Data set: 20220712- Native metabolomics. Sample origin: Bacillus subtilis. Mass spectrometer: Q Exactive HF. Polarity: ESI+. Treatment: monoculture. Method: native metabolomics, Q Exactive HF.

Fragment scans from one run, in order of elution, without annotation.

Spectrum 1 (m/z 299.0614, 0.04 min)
285.027 100
268.996 36
222.907 26
283.050 21
73.048 17
91.057 16
53.921 13
209.246 13
111.030 12

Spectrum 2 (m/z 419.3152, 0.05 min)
71.086 100
149.023 89
57.071 53
85.102 52
225.097 6
340.804 3
53.003 3
108.008 3

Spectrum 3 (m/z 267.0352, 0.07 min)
91.058 100
73.047 61
229.001 43
252.982 20

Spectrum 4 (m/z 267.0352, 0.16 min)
91.058 100
73.048 42
229.001 25
71.105 11
81.021 11
149.967 11

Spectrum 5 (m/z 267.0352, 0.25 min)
91.058 100
73.047 57
229.001 37
224.897 21
138.166 15
267.031 15
146.116 12

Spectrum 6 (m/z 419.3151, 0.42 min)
71.086 100
149.023 83
85.102 47
57.071 47

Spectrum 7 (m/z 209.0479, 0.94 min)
203.939 100
209.048 40
185.928 26
161.019 19
80.948 17
64.033 16
136.110 15
71.078 14

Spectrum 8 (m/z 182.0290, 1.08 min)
159.013 100
130.982 21
144.998 17
116.966 16
156.998 8
80.946 5
164.071 3
136.075 3
154.981 2
168.013 2
175.008 2
182.027 2

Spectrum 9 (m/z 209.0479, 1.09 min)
209.048 100
90.939 33

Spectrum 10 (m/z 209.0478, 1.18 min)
209.047 100
95.085 22
51.052 20
61.932 18

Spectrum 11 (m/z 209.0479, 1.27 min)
209.048 100
130.981 47
55.080 35
60.983 33

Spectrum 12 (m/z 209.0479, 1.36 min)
203.938 100
209.048 72
185.929 30
56.992 19

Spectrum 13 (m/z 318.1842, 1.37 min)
74.097 100
181.097 47
57.070 13
220.718 13
133.819 4
81.155 3
62.633 3

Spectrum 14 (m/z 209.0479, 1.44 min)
203.939 100
209.047 34
185.927 26

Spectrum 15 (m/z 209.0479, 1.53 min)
203.938 100
185.927 50
209.046 32
153.138 17
183.011 17

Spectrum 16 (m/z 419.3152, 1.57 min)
71.086 100
149.023 95
57.071 55
85.102 51
225.793 6
149.060 4
369.761 4
330.656 4
205.829 4
120.049 4
388.414 3

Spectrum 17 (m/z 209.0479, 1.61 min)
203.938 100
185.928 46
209.046 27
116.967 19
75.929 16

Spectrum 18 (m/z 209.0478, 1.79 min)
203.939 100
209.048 22
185.927 20

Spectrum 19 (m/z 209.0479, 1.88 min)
203.938 100
185.927 25
209.048 21
62.917 13

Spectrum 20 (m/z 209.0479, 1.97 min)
203.938 100
185.928 28
209.047 26
92.087 10
151.835 10

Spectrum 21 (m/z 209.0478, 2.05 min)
203.938 100
185.928 32
209.048 21
203.177 11
104.000 9

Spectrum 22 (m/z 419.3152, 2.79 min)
71.086 100
149.023 87
57.071 52
85.102 48

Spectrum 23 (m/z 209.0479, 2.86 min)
203.938 100
209.048 34
185.928 30
106.901 11
161.812 10

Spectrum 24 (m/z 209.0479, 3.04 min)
203.938 100
185.928 33
209.047 27
125.071 14
88.065 11

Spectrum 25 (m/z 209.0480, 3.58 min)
203.938 100
185.928 20
209.048 18
153.139 13
133.073 9

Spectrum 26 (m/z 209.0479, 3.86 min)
203.938 100
185.928 39
209.047 19
183.923 12
103.010 12

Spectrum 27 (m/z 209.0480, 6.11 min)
203.938 100
185.928 25
136.876 18
86.033 11

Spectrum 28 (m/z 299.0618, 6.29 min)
299.062 100
221.055 19
283.030 17
140.070 13
253.195 12
285.027 12
211.148 10
281.051 7
242.086 6
115.084 6
161.033 5
52.002 5

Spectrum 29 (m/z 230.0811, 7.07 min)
156.081 100
184.076 59
212.070 28
129.070 11
230.081 3

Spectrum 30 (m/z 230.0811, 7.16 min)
156.081 100
184.076 55
212.071 28
129.070 11
230.081 2

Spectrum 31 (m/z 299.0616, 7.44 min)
299.060 100
121.065 18
285.028 17
283.031 15
221.052 15
253.194 11
221.074 11
211.149 10
281.052 10
181.013 9
213.208 7
235.921 6
55.907 6
123.142 6
65.085 5

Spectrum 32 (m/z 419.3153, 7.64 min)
71.086 100
149.023 89
57.071 57
85.102 51
335.093 4
340.871 3
165.106 3

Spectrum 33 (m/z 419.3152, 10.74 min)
71.086 100
149.023 84
57.071 51
85.102 47
303.325 4

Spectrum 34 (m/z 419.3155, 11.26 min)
71.086 100
149.023 85
57.071 53
85.102 51

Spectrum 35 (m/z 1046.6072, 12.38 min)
1046.611 100
492.249 17
1028.595 16
704.427 9
730.445 8
723.404 8
518.267 7
802.431 6
933.525 5
399.229 5
610.316 5
712.431 4
686.414 4
603.378 4
407.235 4
675.332 4
286.145 3
269.117 3
626.401 3
303.343 3
447.230 3
381.218 3

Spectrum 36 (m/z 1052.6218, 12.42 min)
1052.621 100
1034.617 33
365.253 28
710.449 26
286.114 23
670.447 20
86.097 19
289.150 15
453.245 12
369.139 12
498.267 11
476.280 10
729.412 7
257.149 7
261.089 7
894.846 6
715.431 6
303.331 6
567.665 6
387.235 6
199.145 5

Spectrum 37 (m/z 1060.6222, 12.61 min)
1060.626 100
492.251 21
1042.610 20
718.440 11
518.265 9
744.462 8
816.444 8
723.400 7
834.450 6
1024.590 6
700.435 5
947.539 5
447.231 4
610.323 4
451.222 4
117.844 4
399.231 4
479.227 3
381.218 3
640.410 3
617.399 3
589.266 3

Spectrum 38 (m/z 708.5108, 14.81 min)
495.265 100
439.203 66
551.328 60
383.140 50
607.389 31
327.078 26
57.070 15
663.451 7
55.028 5
350.008 5
344.768 5
84.082 4
347.778 4
82.060 4
315.347 4
192.079 4

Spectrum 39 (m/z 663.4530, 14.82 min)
495.265 100
439.203 64
383.140 48
327.078 40
551.328 34
57.071 23
607.390 7
251.047 4
55.028 3
147.116 2

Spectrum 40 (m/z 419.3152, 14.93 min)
71.086 100
149.023 88
57.071 51
85.102 47
303.328 6
268.199 4
394.301 3
94.864 3

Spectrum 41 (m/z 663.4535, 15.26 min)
495.266 100
439.203 67
383.141 54
327.078 42
551.328 34
57.071 27
607.388 6
495.348 4
303.323 4
55.028 3
251.047 3

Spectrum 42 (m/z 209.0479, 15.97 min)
209.048 100
56.930 58

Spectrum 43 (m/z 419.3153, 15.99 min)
71.086 100
149.023 78
85.102 52
57.071 45
303.335 4
66.030 3

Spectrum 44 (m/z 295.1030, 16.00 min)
283.030 100
266.999 40
91.058 27
281.051 20
73.047 15
225.043 15
265.019 5
282.994 4
171.073 2

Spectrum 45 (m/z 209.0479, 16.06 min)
209.047 100
125.082 37
148.062 20
79.988 17

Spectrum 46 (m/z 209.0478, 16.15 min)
209.048 100
125.082 43
106.901 18
79.925 15

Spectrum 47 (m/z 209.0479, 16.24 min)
209.047 100
125.082 45
207.032 20
142.167 19
133.159 16
59.034 16
75.102 14

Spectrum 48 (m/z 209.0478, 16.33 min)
209.048 100
125.082 66
77.045 23
146.118 20

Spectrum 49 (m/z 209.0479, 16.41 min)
209.047 100
125.082 83
207.036 22

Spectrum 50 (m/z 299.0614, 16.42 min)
285.027 100
268.996 41
225.846 21
91.058 20
299.060 17
97.946 15
105.913 15
283.050 14
129.861 14
69.889 12

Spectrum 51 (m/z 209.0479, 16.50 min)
209.047 100
125.082 70
134.172 22
109.101 21
147.975 20

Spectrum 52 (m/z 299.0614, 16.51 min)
285.028 100
221.036 49
268.995 31
91.058 27
283.049 23
299.061 18
79.921 13

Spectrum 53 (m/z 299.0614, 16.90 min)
285.029 100
221.052 60
268.995 45
299.062 25
283.049 23
91.057 20
284.967 17
218.243 15
70.104 14

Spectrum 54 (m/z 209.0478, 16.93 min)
125.082 100
209.047 94
167.091 23
201.202 20
140.859 19

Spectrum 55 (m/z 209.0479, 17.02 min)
209.048 100
125.082 65
132.867 24

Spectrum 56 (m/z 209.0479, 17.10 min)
125.082 100
209.047 71
167.056 27
71.034 24

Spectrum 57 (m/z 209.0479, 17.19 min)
209.048 100
125.082 85

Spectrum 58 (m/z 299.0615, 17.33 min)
285.028 100
268.996 34
221.040 24
91.058 22
299.062 20
283.050 18
101.973 11

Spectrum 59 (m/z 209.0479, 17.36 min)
209.047 100
125.082 71
150.815 28
66.088 22

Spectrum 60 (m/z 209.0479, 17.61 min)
125.082 100
209.048 78
167.057 26

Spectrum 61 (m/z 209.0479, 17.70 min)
209.050 100
207.032 32
182.929 23
85.026 20

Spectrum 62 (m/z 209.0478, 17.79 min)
209.048 100
54.425 24
76.641 23

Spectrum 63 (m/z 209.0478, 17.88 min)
209.047 100
56.077 21
101.031 21
64.975 20

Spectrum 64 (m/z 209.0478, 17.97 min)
209.047 100
91.058 33
97.065 21
68.048 21
